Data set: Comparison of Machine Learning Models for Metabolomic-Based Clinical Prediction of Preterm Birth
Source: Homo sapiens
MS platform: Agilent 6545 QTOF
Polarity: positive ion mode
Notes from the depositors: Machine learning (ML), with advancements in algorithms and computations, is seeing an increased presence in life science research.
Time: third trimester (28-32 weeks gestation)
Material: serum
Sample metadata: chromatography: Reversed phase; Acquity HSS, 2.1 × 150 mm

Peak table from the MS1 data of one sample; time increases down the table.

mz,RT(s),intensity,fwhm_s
197.115,336,1.3e3,5
341.119,336,1.2e3,3
280.153,336,6.1e2,4
208.130,337,1.6e3,9
231.170,337,1.0e3,3
205.083,337,2.8e3,4
311.145,337,2.2e3,14
285.167,337,1.9e3,4
237.145,338,1.2e3,7
209.078,338,8.5e2,7
131.001,338,1.8e3,4
271.114,338,1.6e3,5
238.141,338,9.6e2,3
191.128,338,7.2e2,4
135.554,338,1.6e3,4
210.102,338,1.5e3,2
450.273,338,1.4e3,9
292.069,338,1.1e3,3
319.150,338,7.8e2,3
172.028,338,6.8e2,3
252.128,338,6.3e2,5
217.081,339,2.4e3,6
213.110,339,1.7e3,5
109.101,339,1.3e3,4
99.080,339,9.2e2,3
155.106,339,6.2e2,8
275.079,339,2.1e3,3
359.166,339,1.8e3,3
611.359,339,1.2e3,6
319.113,339,6.3e2,4
307.150,339,1.6e3,7
126.549,339,1.1e3,4
127.112,339,8.2e2,5
186.221,340,1.2e3,3
199.094,340,5.6e2,11
167.118,340,2.4e3,4
222.117,340,6.2e2,19
265.140,340,1.5e3,15
419.223,340,1.3e3,8
303.119,340,7.1e2,4
